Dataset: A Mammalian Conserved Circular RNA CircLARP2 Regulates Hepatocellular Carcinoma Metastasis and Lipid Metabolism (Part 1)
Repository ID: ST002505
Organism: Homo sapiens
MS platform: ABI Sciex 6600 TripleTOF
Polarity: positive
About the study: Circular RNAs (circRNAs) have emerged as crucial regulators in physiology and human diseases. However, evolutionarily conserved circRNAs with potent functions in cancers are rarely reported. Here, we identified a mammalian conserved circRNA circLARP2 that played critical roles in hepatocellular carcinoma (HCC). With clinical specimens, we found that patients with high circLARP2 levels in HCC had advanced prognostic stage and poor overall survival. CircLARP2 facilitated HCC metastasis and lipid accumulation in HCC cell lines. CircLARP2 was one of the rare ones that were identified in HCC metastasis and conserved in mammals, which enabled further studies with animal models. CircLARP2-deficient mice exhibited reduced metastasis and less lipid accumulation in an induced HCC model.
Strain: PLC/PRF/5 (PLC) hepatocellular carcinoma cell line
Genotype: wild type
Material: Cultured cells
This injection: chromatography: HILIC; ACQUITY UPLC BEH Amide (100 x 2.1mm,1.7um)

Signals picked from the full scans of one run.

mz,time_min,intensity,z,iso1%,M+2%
261.153,7.17,3.4e3,-,-,-
407.173,7.17,3.1e3,-,-,-
361.205,7.17,2.7e3,1,34,-
267.022,7.18,2.0e4,1,7,-
320.034,7.18,1.8e4,-,-,-
479.244,7.18,9.2e3,-,-,-
336.007,7.18,7.9e3,-,-,-
488.133,7.18,5.5e3,-,-,-
289.007,7.18,3.9e3,-,-,-
761.189,7.18,3.3e3,1,35,-
587.223,7.18,3.0e3,-,-,-
445.129,7.18,2.8e3,-,-,-
217.079,7.18,2.8e3,-,-,-
450.179,7.18,2.7e3,-,-,-
257.073,7.18,2.6e3,-,-,-
472.161,7.19,1.6e4,1,20,-
433.200,7.19,1.3e4,1,20,-
284.083,7.19,8.2e3,-,-,-
300.054,7.19,6.5e3,-,-,-
474.288,7.19,2.9e3,-,-,-
332.147,7.19,2.7e3,-,-,-
236.642,7.19,2.4e3,-,-,-
282.994,7.19,2.3e3,-,-,-
213.015,7.21,9.2e3,-,-,-
323.071,7.21,3.5e3,-,-,-
314.074,7.21,2.3e3,-,-,-
405.565,7.22,4.7e3,-,-,-
307.098,7.22,4.3e3,-,-,-
375.222,7.22,2.5e3,1,30,-
232.138,7.22,2.4e3,-,-,-
299.053,7.23,7.5e3,-,-,-
810.130,7.23,6.6e3,1,29,-
586.027,7.23,4.5e3,-,-,-
472.270,7.23,4.3e3,1,29,-
605.222,7.23,3.4e3,-,-,-
368.156,7.23,3.2e3,-,-,-
358.205,7.23,3.0e3,-,-,-
358.117,7.23,2.9e3,-,-,-
517.260,7.23,2.3e3,-,-,-
285.118,7.25,1.8e4,1,15,-
276.118,7.25,1.6e4,-,-,-
558.146,7.25,3.2e3,-,-,-
389.164,7.25,2.7e3,-,-,-
373.170,7.25,2.4e3,-,-,-
451.264,7.25,2.4e3,-,-,-
488.231,7.25,2.3e3,-,-,-
288.117,7.25,2.3e3,-,-,-
686.096,7.26,1.5e4,1,26,-
355.072,7.26,9.8e3,-,-,-
444.089,7.26,7.5e3,1,24,-
221.076,7.26,5.6e3,-,-,-
807.394,7.26,4.9e3,1,78,-
505.235,7.26,4.2e3,-,-,-
267.108,7.26,3.7e3,-,-,-
286.659,7.26,3.6e3,2,38,-
250.093,7.27,1.6e4,1,15,21
235.091,7.27,1.2e4,1,14,-
305.141,7.27,4.9e3,-,-,-
516.310,7.27,4.8e3,-,-,-
546.038,7.27,4.3e3,-,-,-
802.444,7.27,3.1e3,-,-,-
280.095,7.27,3.0e3,-,-,-
702.067,7.27,2.8e3,-,-,-
147.076,7.27,2.6e3,-,-,-
668.124,7.27,2.5e3,-,-,-
446.103,7.27,2.4e3,-,-,-
724.080,7.27,2.3e3,-,-,-
375.185,7.28,1.6e4,-,-,-
248.085,7.28,1.4e4,-,-,-
133.059,7.28,6.7e3,-,-,-
258.663,7.28,6.4e3,2,30,-
336.138,7.28,5.2e3,1,20,-
365.135,7.28,4.8e3,-,-,-
662.048,7.28,4.7e3,1,23,-
282.117,7.28,4.6e3,-,-,-
620.073,7.28,4.5e3,-,-,-
574.299,7.28,4.2e3,-,-,-
231.060,7.28,4.2e3,-,-,-
488.281,7.28,3.5e3,-,-,-
385.169,7.28,3.3e3,-,-,-
279.098,7.28,3.2e3,-,-,-
652.043,7.28,3.1e3,-,-,-
339.138,7.29,1.7e4,-,-,-
529.057,7.29,1.4e4,1,22,-
405.195,7.29,1.0e4,-,-,-
328.104,7.29,6.7e3,-,-,-
359.154,7.29,5.2e3,-,-,-
245.076,7.29,4.8e3,-,-,-
247.093,7.29,4.7e3,-,-,-
401.226,7.29,3.6e3,-,-,-
284.079,7.29,3.5e3,-,-,-
483.113,7.29,3.1e3,-,-,-
1068.106,7.29,2.4e3,1,51,-
396.142,7.29,2.3e3,-,-,-
303.134,7.31,7.3e3,1,13,-
293.096,7.31,2.3e3,-,-,-
244.091,7.32,6.9e3,-,-,-
222.097,7.32,5.3e3,-,-,-
572.060,7.32,5.2e3,-,-,-
625.112,7.33,2.0e4,1,16,-
261.034,7.33,8.4e3,-,-,-
811.164,7.33,7.7e3,1,37,13
565.133,7.33,6.2e3,-,-,-
292.983,7.33,6.0e3,-,-,-
307.032,7.33,6.0e3,1,13,-
389.151,7.33,5.8e3,-,-,-
503.184,7.33,5.1e3,-,-,-
467.162,7.33,4.8e3,-,-,-
274.969,7.33,4.5e3,-,-,-
826.035,7.33,4.4e3,1,24,-
300.106,7.33,4.1e3,-,-,-
574.219,7.33,3.3e3,-,-,-
357.055,7.33,3.1e3,-,-,-
137.631,7.33,2.7e3,-,-,-
920.134,7.33,2.6e3,-,-,-
1012.085,7.34,1.5e4,1,30,10
97.028,7.34,1.5e4,1,8,-
127.038,7.34,1.3e4,1,12,-
610.242,7.34,1.2e4,1,35,12
109.027,7.34,1.1e4,-,-,-
150.054,7.34,9.2e3,-,-,-
261.038,7.34,7.5e3,-,-,-
84.043,7.34,7.4e3,-,-,-
338.338,7.34,7.3e3,1,35,-
538.149,7.34,5.7e3,1,26,-
626.111,7.34,4.6e3,-,-,-
80.048,7.34,4.4e3,-,-,-
325.039,7.34,4.3e3,-,-,-
81.033,7.34,3.8e3,-,-,-
122.059,7.34,3.5e3,-,-,-
173.020,7.34,3.3e3,-,-,-
69.032,7.34,3.2e3,-,-,-
203.457,7.34,2.9e3,-,-,-
185.503,7.34,2.6e3,-,-,-
1034.066,7.34,2.4e3,1,43,-
99.043,7.34,2.3e3,-,-,-
98.059,7.35,1.9e4,1,6,-
830.988,7.35,1.1e4,1,21,10
108.043,7.35,1.1e4,1,10,-
420.158,7.35,8.0e3,1,19,-
442.962,7.35,6.1e3,1,17,-
257.931,7.35,6.0e3,-,-,-
646.040,7.35,5.7e3,-,-,-
112.999,7.36,1.3e4,-,-,-
472.200,7.36,2.7e3,-,-,-
60.044,7.36,2.4e3,-,-,-
249.053,7.37,1.2e4,-,-,-
852.967,7.37,2.6e3,1,33,-
192.030,7.37,2.5e3,-,-,-
292.112,7.38,5.1e3,-,-,-
440.163,7.38,3.6e3,-,-,-
284.076,7.38,2.9e3,-,-,-
290.100,7.38,2.5e3,-,-,-
333.139,7.40,5.7e3,-,-,-
360.059,7.40,5.4e3,-,-,-
258.660,7.40,4.8e3,-,-,-
245.059,7.40,3.5e3,-,-,-
452.184,7.40,3.3e3,-,-,-
483.070,7.41,7.4e3,-,-,-
378.068,7.41,6.3e3,-,-,-
425.200,7.41,4.5e3,1,26,-
965.128,7.41,4.4e3,-,-,-
264.036,7.41,4.3e3,-,-,-
652.048,7.41,4.3e3,-,-,-
888.135,7.41,3.2e3,-,-,-
355.073,7.41,3.1e3,-,-,-
439.215,7.41,2.5e3,-,-,-
268.102,7.41,2.5e3,-,-,-
343.231,7.42,2.0e4,1,19,-
285.118,7.42,1.5e4,1,16,-
511.092,7.42,6.6e3,1,24,-
365.135,7.42,6.4e3,-,-,-
376.170,7.42,6.1e3,-,-,-
111.073,7.42,5.6e3,-,-,-
426.044,7.42,4.4e3,-,-,-
833.454,7.42,3.8e3,3,117,-
250.091,7.42,3.8e3,-,-,-
318.177,7.42,3.5e3,-,-,-
171.094,7.42,3.4e3,-,-,-
387.196,7.43,1.2e4,1,24,-
267.021,7.43,3.7e3,-,-,-
564.045,7.43,3.6e3,1,22,-
451.236,7.43,3.6e3,-,-,-
465.225,7.43,3.2e3,-,-,-
95.059,7.43,3.1e3,-,-,-
619.252,7.43,2.7e3,-,-,-
574.300,7.43,2.5e3,3,90,-
807.394,7.43,2.5e3,1,53,-
271.103,7.45,1.1e4,1,15,-
641.234,7.45,7.0e3,1,29,-
370.050,7.45,6.5e3,1,18,-
742.283,7.45,4.0e3,-,-,-
547.244,7.45,2.8e3,1,35,-
657.209,7.45,2.4e3,-,-,-
191.064,7.46,9.7e3,-,-,-
818.376,7.46,7.2e3,1,56,-
83.060,7.46,6.4e3,-,-,-
320.031,7.46,4.6e3,-,-,-
299.052,7.46,4.4e3,-,-,-
545.918,7.46,2.9e3,-,-,-
553.248,7.46,2.3e3,-,-,-
399.142,7.47,1.1e4,1,24,-
175.118,7.47,9.8e3,-,-,-
134.044,7.47,7.1e3,-,-,-
345.246,7.47,3.9e3,-,-,-
862.735,7.47,2.8e3,3,136,-
173.054,7.47,2.7e3,-,-,-
191.067,7.49,1.1e4,-,-,-
362.012,7.49,9.3e3,-,-,-
93.044,7.49,4.6e3,-,-,-
111.055,7.49,3.8e3,-,-,-
544.305,7.49,3.2e3,-,-,-
195.001,7.49,2.6e3,-,-,-
314.084,7.50,2.0e4,-,-,-
274.091,7.50,1.3e4,-,-,-
637.132,7.50,6.7e3,-,-,-
647.109,7.50,6.1e3,-,-,-
330.056,7.50,5.6e3,-,-,-
329.040,7.50,3.2e3,-,-,-
332.190,7.50,2.3e3,-,-,-
499.112,7.51,1.1e4,-,-,-
517.125,7.51,8.8e3,-,-,-
173.020,7.51,7.0e3,-,-,-
262.048,7.51,6.0e3,-,-,-
292.100,7.51,5.8e3,-,-,-
204.151,7.51,4.6e3,-,-,-
271.035,7.51,4.5e3,-,-,-
289.047,7.52,2.0e4,-,-,-
942.107,7.52,1.0e4,1,33,-
535.092,7.52,6.7e3,-,-,-
510.118,7.52,4.4e3,1,23,-
259.111,7.52,3.9e3,-,-,-
611.021,7.52,2.8e3,-,-,-
235.070,7.52,2.7e3,-,-,-
366.138,7.54,7.2e3,-,-,-
243.041,7.54,4.2e3,-,-,-
382.096,7.54,2.8e3,-,-,-
809.007,7.55,1.7e4,1,24,12
292.980,7.55,1.2e4,-,-,-
589.041,7.55,1.1e4,-,-,-
274.970,7.55,1.0e4,-,-,-
138.054,7.55,9.2e3,-,-,-
97.028,7.55,7.9e3,-,-,-
294.128,7.55,5.8e3,-,-,-
227.064,7.55,4.8e3,-,-,-
830.987,7.55,4.2e3,1,25,-
442.960,7.55,3.9e3,-,-,-
528.190,7.55,3.5e3,-,-,-
852.975,7.55,2.9e3,-,-,-
826.033,7.55,2.8e3,-,-,-
662.089,7.55,2.5e3,-,-,-
214.020,7.55,2.4e3,-,-,-
367.066,7.55,2.4e3,-,-,-
567.058,7.56,1.9e4,1,21,5
800.080,7.56,8.5e3,1,25,-
270.097,7.56,7.4e3,-,-,-
374.091,7.56,4.4e3,-,-,-
882.101,7.56,3.0e3,3,168,-
249.995,7.56,2.9e3,-,-,-
90.054,7.57,2.2e4,-,-,-
290.018,7.57,1.5e4,-,-,-
211.388,7.57,1.2e4,-,-,-
989.125,7.57,9.2e3,1,41,-
227.124,7.57,7.3e3,-,-,-
387.053,7.57,7.0e3,-,-,-
505.160,7.57,6.1e3,1,20,-
415.118,7.57,4.2e3,1,30,-
123.977,7.57,4.2e3,-,-,-
881.775,7.57,3.9e3,1,43,-
167.021,7.57,3.4e3,-,-,-
406.066,7.57,3.0e3,-,-,-
661.833,7.57,2.8e3,-,-,-
634.111,7.58,2.2e4,1,21,-
325.098,7.58,1.5e4,-,-,-
550.123,7.58,9.6e3,-,-,-
136.049,7.58,8.2e3,-,-,-
585.122,7.58,7.5e3,-,-,-
234.023,7.58,6.7e3,-,-,-
749.278,7.58,6.2e3,1,46,-
231.986,7.58,4.6e3,-,-,-
456.210,7.58,4.2e3,1,26,-
307.088,7.58,4.1e3,-,-,-
122.994,7.58,3.9e3,-,-,-
421.762,7.58,3.5e3,-,-,-
292.009,7.58,3.2e3,-,-,-
445.057,7.59,1.8e4,1,20,-
343.108,7.59,1.1e4,1,16,-
483.040,7.59,5.1e3,-,-,-
536.077,7.59,3.4e3,-,-,-
249.998,7.59,3.3e3,-,-,-
771.266,7.59,2.8e3,-,-,-
1011.103,7.59,2.7e3,-,-,-
845.142,7.59,2.6e3,-,-,-
148.061,7.60,1.3e4,-,-,-
270.094,7.60,9.3e3,-,-,-
395.106,7.60,6.2e3,-,-,-
465.033,7.60,3.9e3,-,-,-
516.127,7.60,3.8e3,-,-,-
315.053,7.60,3.6e3,-,-,-
346.990,7.60,2.6e3,-,-,-
489.116,7.60,2.4e3,-,-,-
305.096,7.61,1.4e4,1,23,-
515.194,7.61,1.0e4,-,-,-
638.022,7.61,8.4e3,1,26,-
513.094,7.61,7.4e3,1,23,-
589.276,7.61,4.2e3,-,-,-
852.965,7.61,3.1e3,-,-,-
579.249,7.61,2.7e3,-,-,-
813.334,7.61,2.6e3,2,68,-
350.150,7.61,2.5e3,-,-,-
327.077,7.62,5.3e3,-,-,-
259.126,7.62,5.2e3,-,-,-
364.703,7.62,5.0e3,-,-,-
149.022,7.62,3.6e3,-,-,-
293.096,7.62,3.1e3,-,-,-
434.113,7.62,2.7e3,-,-,-
318.128,7.62,2.7e3,-,-,-
367.111,7.64,3.4e3,-,-,-
783.883,7.64,3.1e3,2,88,-
404.095,7.65,4.5e3,-,-,-
568.138,7.65,2.4e3,-,-,-
204.086,7.66,1.5e4,-,-,-
859.271,7.66,3.2e3,-,-,-
493.237,7.66,2.4e3,-,-,-
264.106,7.66,2.4e3,-,-,-
325.041,7.67,1.1e4,1,17,-
492.237,7.67,1.0e4,1,17,-
535.079,7.67,7.1e3,-,-,-
134.044,7.67,4.0e3,-,-,-
313.064,7.67,4.0e3,-,-,-
318.177,7.67,3.7e3,-,-,-
111.054,7.67,3.5e3,-,-,-
315.058,7.67,3.4e3,-,-,-
756.686,7.67,3.1e3,3,97,-
285.117,7.67,3.0e3,1,27,-
291.079,7.67,2.8e3,-,-,-
226.067,7.67,2.3e3,-,-,-
487.161,7.68,8.2e3,-,-,-
246.180,7.68,8.0e3,-,-,-
465.177,7.68,7.9e3,-,-,-
1134.576,7.68,4.6e3,-,-,-
1131.441,7.68,4.1e3,-,-,-
1134.435,7.68,3.8e3,-,-,-
1137.578,7.68,3.7e3,-,-,-
455.086,7.68,3.5e3,-,-,-
1137.437,7.68,3.3e3,-,-,-
1131.296,7.68,3.2e3,-,-,-
365.134,7.68,3.2e3,-,-,-
332.558,7.68,3.1e3,-,-,-
1134.725,7.68,3.1e3,-,-,-
1137.717,7.68,2.7e3,-,-,-
556.133,7.68,2.6e3,-,-,-
1134.866,7.68,2.5e3,-,-,-
372.221,7.68,2.4e3,-,-,-
1131.579,7.68,2.4e3,-,-,-
771.259,7.69,6.8e3,1,34,-
526.124,7.69,6.7e3,1,29,-
249.054,7.69,6.5e3,1,22,-
144.065,7.69,5.2e3,-,-,-
1134.293,7.69,3.9e3,-,-,-
538.080,7.69,3.6e3,-,-,-
941.117,7.69,3.5e3,1,36,-
1134.148,7.69,3.0e3,-,-,-
1131.153,7.69,2.8e3,-,-,-
323.090,7.69,2.6e3,-,-,-
692.321,7.69,2.5e3,2,77,-
355.233,7.69,2.4e3,-,-,-
401.211,7.71,4.7e3,1,28,-
471.065,7.71,4.5e3,2,33,-
466.011,7.71,3.9e3,-,-,-
387.196,7.71,3.3e3,-,-,-
318.199,7.71,3.2e3,-,-,-
461.195,7.71,2.8e3,-,-,-
168.065,7.72,8.4e3,1,15,-
236.149,7.72,7.5e3,2,37,-
471.288,7.72,5.0e3,1,32,-
83.060,7.72,4.7e3,-,-,-
248.031,7.72,4.5e3,-,-,-
301.168,7.72,3.7e3,-,-,-
126.054,7.72,3.6e3,-,-,-
826.163,7.72,2.5e3,2,76,-
302.062,7.73,1.5e4,1,12,-
359.191,7.73,5.5e3,-,-,-
356.073,7.73,4.7e3,-,-,-
340.016,7.73,4.5e3,-,-,-
516.086,7.73,4.3e3,-,-,-
654.093,7.73,3.2e3,-,-,-
272.169,7.73,3.1e3,-,-,-
369.223,7.73,2.9e3,-,-,-
329.191,7.73,2.7e3,-,-,-
304.160,7.75,1.6e4,-,-,-
266.041,7.75,4.6e3,-,-,-
475.214,7.75,2.7e3,-,-,-
93.044,7.76,3.5e3,-,-,-
491.064,7.77,3.8e3,-,-,-
461.232,7.77,3.5e3,-,-,-
981.125,7.77,2.5e3,-,-,-
473.145,7.79,2.0e4,1,19,-
464.230,7.79,1.0e4,1,21,-
176.036,7.79,5.0e3,-,-,-
